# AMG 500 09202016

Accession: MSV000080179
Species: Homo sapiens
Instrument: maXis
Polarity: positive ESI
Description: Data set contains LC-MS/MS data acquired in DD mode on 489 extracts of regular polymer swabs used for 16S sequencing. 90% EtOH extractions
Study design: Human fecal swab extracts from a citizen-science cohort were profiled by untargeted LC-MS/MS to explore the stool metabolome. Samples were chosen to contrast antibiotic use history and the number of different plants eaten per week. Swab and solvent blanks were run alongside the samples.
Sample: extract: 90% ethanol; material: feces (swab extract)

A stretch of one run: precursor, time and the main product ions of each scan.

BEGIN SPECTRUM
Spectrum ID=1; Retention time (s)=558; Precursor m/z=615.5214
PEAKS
87.047|0.04
95.087|0.03
97.101|0.03
131.073|0.04
138.131|0.03
143.145|0.03
171.143|0.04
183.104|0.04
195.115|0.03
197.123|0.03
199.170|0.02
225.141|0.03
227.202|1.00
255.235|0.27
256.179|0.02
283.188|0.03
283.264|0.55
284.274|0.10
308.304|0.07
311.296|0.12
423.357|0.05
475.336|0.03
573.363|0.02
577.523|0.03
599.515|0.04
612.485|0.04
613.346|0.13
613.429|0.03
END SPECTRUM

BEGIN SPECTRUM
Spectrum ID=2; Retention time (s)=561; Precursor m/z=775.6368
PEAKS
227.203|0.67
228.207|0.11
229.207|0.01
255.235|1.00
256.239|0.16
257.241|0.02
283.220|0.01
283.266|0.94
284.269|0.21
285.273|0.02
311.297|0.73
312.301|0.15
313.301|0.03
END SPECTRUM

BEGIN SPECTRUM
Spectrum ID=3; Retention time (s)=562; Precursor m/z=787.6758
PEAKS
95.086|0.01
117.093|0.01
227.204|0.07
228.203|0.02
255.236|0.04
283.267|1.00
284.271|0.15
285.279|0.01
309.281|0.01
311.298|0.97
312.301|0.20
313.305|0.01
327.304|0.01
415.351|0.02
783.618|0.05
784.612|0.03
785.608|0.01
END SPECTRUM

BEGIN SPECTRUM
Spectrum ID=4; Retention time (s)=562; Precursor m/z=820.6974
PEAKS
83.090|0.05
89.064|0.03
157.109|0.04
177.111|0.03
227.203|0.62
228.208|0.14
232.215|0.04
255.237|0.74
256.243|0.14
283.267|0.26
284.270|0.06
309.284|0.26
310.293|0.06
311.299|1.00
312.303|0.46
312.375|0.03
313.300|0.06
344.292|0.03
353.313|0.03
399.360|0.03
409.297|0.03
459.245|0.03
534.333|0.03
541.372|0.05
572.135|0.03
799.626|0.03
818.682|0.05
820.694|0.90
END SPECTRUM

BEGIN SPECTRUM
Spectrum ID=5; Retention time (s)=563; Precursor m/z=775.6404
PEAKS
83.092|0.01
227.205|1.00
228.208|0.17
229.209|0.01
255.237|0.61
256.239|0.10
283.269|0.61
284.272|0.10
311.252|0.01
311.300|0.96
312.304|0.19
313.307|0.04
327.289|0.01
359.283|0.02
END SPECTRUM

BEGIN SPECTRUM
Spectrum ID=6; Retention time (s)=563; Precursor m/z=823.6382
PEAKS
108.090|0.01
149.139|0.01
173.147|0.02
227.205|0.12
228.209|0.02
239.151|0.01
255.237|0.09
256.233|0.02
283.269|0.08
284.272|0.02
309.281|0.02
311.298|0.12
312.303|0.03
313.301|0.01
402.375|0.01
403.343|0.01
443.402|0.01
465.349|0.01
541.392|0.01
595.435|0.01
715.502|0.01
741.253|0.01
768.894|0.01
820.608|0.01
820.696|0.16
821.072|0.01
821.706|0.09
823.640|1.00
END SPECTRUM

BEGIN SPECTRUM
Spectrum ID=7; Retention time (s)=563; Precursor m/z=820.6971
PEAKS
83.090|0.05
89.063|0.05
189.164|0.05
199.176|0.05
227.205|0.59
228.206|0.18
255.238|1.00
256.238|0.08
257.239|0.09
283.268|0.49
284.272|0.06
309.283|0.25
310.285|0.13
311.300|0.90
312.302|0.37
313.304|0.08
314.314|0.07
388.319|0.05
430.942|0.04
443.370|0.05
541.369|0.08
756.616|0.05
780.282|0.05
807.612|0.05
812.998|0.04
818.639|0.10
818.695|0.28
820.705|0.87
END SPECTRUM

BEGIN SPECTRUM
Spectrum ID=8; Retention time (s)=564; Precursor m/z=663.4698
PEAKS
147.120|0.05
157.014|0.02
215.029|0.03
228.097|0.03
251.049|0.10
264.273|0.02
265.286|0.02
307.115|0.03
327.085|0.32
328.088|0.05
363.178|0.02
381.199|0.02
383.151|0.32
384.150|0.07
439.212|0.43
440.213|0.06
495.278|0.39
496.281|0.15
551.342|0.28
552.339|0.09
553.357|0.05
607.403|0.78
608.347|0.02
608.409|0.28
609.412|0.08
646.651|0.02
661.624|0.02
663.467|1.00
END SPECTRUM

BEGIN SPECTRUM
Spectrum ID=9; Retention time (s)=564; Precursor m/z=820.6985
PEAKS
101.061|0.11
149.104|0.09
151.074|0.09
227.205|0.41
247.246|0.09
255.236|0.38
256.244|0.22
257.219|0.10
264.266|0.06
283.266|0.79
306.328|0.13
309.285|0.58
311.302|1.00
312.307|0.43
313.301|0.08
355.327|0.07
415.361|0.13
541.382|0.10
542.370|0.13
596.428|0.11
657.623|0.10
678.327|0.09
689.486|0.07
817.483|0.15
817.585|0.11
818.027|0.10
818.684|0.30
820.703|0.80
END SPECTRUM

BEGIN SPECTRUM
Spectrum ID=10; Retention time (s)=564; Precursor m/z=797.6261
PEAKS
119.089|0.01
191.081|0.01
227.202|0.01
255.237|0.03
256.236|0.01
284.278|0.01
309.284|0.02
311.304|0.01
312.304|0.02
313.311|0.01
597.445|0.01
793.548|0.01
793.615|0.01
794.506|0.01
795.558|0.01
795.666|0.01
797.626|1.00
END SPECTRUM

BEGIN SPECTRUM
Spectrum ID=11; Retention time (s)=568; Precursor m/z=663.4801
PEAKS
147.124|0.05
153.077|0.02
175.025|0.01
233.053|0.02
251.057|0.15
252.063|0.02
264.282|0.01
307.122|0.06
327.091|0.39
328.094|0.07
363.185|0.01
383.157|0.29
384.161|0.09
439.140|0.02
439.221|0.56
439.735|0.01
440.228|0.13
441.222|0.03
495.287|0.49
496.288|0.17
497.294|0.02
551.350|0.30
552.356|0.13
553.355|0.02
607.415|0.72
608.419|0.30
609.426|0.06
663.480|1.00
END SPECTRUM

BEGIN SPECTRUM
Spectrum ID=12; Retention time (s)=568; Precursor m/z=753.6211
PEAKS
147.122|0.01
150.135|0.01
185.150|0.01
255.242|0.02
286.284|0.01
309.293|0.03
311.305|0.01
312.314|0.01
412.384|0.01
413.347|0.01
515.395|0.01
525.411|0.01
553.433|0.01
554.429|0.01
620.623|0.01
696.627|0.01
734.669|0.01
743.407|0.01
747.063|0.01
747.788|0.01
750.542|0.01
750.664|0.02
751.308|0.01
751.651|0.01
751.700|0.01
753.618|1.00
END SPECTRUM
